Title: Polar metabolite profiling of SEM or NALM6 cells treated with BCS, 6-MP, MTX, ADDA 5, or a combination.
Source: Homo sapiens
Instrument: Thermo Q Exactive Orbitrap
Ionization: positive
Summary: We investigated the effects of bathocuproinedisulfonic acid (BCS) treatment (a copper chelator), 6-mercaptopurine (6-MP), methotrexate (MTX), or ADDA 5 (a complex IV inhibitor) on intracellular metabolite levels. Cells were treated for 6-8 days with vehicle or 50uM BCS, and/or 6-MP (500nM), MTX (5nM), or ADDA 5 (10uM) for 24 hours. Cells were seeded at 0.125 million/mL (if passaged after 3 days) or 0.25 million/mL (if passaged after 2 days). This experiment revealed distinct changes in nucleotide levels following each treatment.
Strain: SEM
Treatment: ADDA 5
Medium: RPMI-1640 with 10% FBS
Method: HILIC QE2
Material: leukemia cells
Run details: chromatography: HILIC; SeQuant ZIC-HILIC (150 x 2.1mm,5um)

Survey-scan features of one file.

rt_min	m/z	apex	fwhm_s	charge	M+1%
2.24	781.590	1.7e5	9	-	-
2.26	344.227	1.2e6	7	-	-
2.26	269.099	1.0e6	16	-	-
2.26	388.253	7.9e5	9	-	-
2.26	154.990	6.1e5	12	-	-
2.26	296.131	5.1e5	15	-	-
2.26	387.271	4.6e5	19	-	-
2.26	236.047	4.4e5	7	-	-
2.26	330.054	4.4e5	10	-	-
2.26	248.103	4.1e5	13	-	-
2.26	343.295	4.1e5	12	-	-
2.26	232.108	3.6e5	18	-	-
2.26	434.311	3.5e5	10	-	-
2.26	180.102	2.9e5	10	-	-
2.26	284.069	2.9e5	29	-	-
2.26	402.263	2.6e5	15	-	-
2.26	740.521	2.4e5	9	-	-
2.26	797.586	2.2e5	24	-	-
2.26	798.596	2.1e5	10	-	-
2.26	89.842	2.1e5	10	-	-
2.26	338.341	1.8e5	9	-	-
2.29	230.175	8.4e5	7	-	-
2.29	193.143	4.1e5	9	-	-
2.29	166.159	4.0e5	7	-	-
2.29	184.170	3.7e5	7	-	-
2.29	327.201	3.2e5	7	-	-
2.29	229.199	2.3e5	22	-	-
2.29	285.094	1.9e5	28	-	-
2.29	378.075	1.8e5	13	-	-
2.29	156.138	1.7e5	6	-	-
2.29	771.566	1.6e5	9	-	-
2.34	283.175	1.7e6	7	-	-
2.34	122.096	1.6e6	16	1	11
2.34	300.201	1.4e6	7	-	-
2.34	142.123	2.2e5	18	-	-
2.36	222.031	1.5e6	6	-	-
2.36	151.087	1.5e6	7	-	-
2.36	427.095	4.4e5	7	-	-
2.36	506.086	2.6e5	10	-	-
2.39	445.051	1.7e6	6	-	-
2.39	250.118	1.7e6	7	-	-
2.39	405.140	1.3e6	7	-	-
2.39	220.071	1.2e6	9	-	-
2.39	198.149	1.1e6	4	-	-
2.39	178.097	9.8e5	6	-	-
2.39	447.096	9.1e5	9	-	-
2.39	174.149	8.2e5	7	-	-
2.39	164.082	7.8e5	12	-	-
2.39	261.086	7.7e5	12	-	-
2.39	347.084	7.3e5	6	-	-
2.39	256.175	6.9e5	12	-	-
2.39	398.046	6.6e5	7	-	-
2.39	529.048	6.3e5	6	-	-
2.39	89.071	5.9e5	10	-	-
2.39	84.620	4.1e5	31	-	-
2.39	400.243	3.5e5	9	-	-
2.39	90.066	2.9e5	21	-	-
2.39	89.060	2.7e5	12	-	-
2.39	171.124	2.5e5	10	-	-
2.39	151.050	2.4e5	21	-	-
2.39	126.086	1.8e5	16	-	-
2.41	124.051	1.1e6	9	-	-
2.41	280.092	5.3e5	4	-	-
2.41	178.069	3.9e5	12	-	-
2.44	116.082	5.8e5	25	-	-
2.44	99.068	4.7e5	9	-	-
2.44	109.063	1.6e5	13	-	-
2.49	240.063	1.6e6	7	-	-
2.49	127.086	1.4e6	15	-	-
2.49	152.082	1.4e6	6	-	-
2.49	269.099	1.3e6	7	-	-
2.49	836.613	1.3e6	7	-	-
2.49	193.108	1.3e6	6	-	-
2.49	171.113	1.3e6	7	-	-
2.49	170.092	1.3e6	6	-	-
2.49	169.108	1.3e6	10	-	-
2.49	123.066	1.3e6	6	-	-
2.49	241.081	1.2e6	7	-	-
2.49	178.123	1.1e6	7	-	-
2.49	135.055	1.0e6	7	-	-
2.49	735.571	1.0e6	6	-	-
2.49	194.104	1.0e6	6	-	-
2.49	84.509	9.6e5	6	-	-
2.49	175.098	9.5e5	6	-	-
2.49	206.104	9.0e5	13	-	-
2.49	168.113	9.0e5	7	-	-
2.49	182.092	8.8e5	6	-	-
2.49	814.629	8.2e5	6	1	61
2.49	772.582	8.2e5	6	-	-
2.49	218.103	8.1e5	6	-	-
2.49	148.087	7.9e5	61	-	-
2.49	191.093	7.9e5	6	-	-
2.49	813.682	7.9e5	7	-	-
2.49	139.087	7.9e5	7	-	-
2.49	184.108	7.8e5	6	-	-
2.49	431.036	7.7e5	6	-	-
2.49	295.092	7.5e5	7	-	-
2.49	213.087	7.4e5	6	-	-
2.49	209.103	7.4e5	6	-	-
2.49	296.131	7.4e5	7	-	-
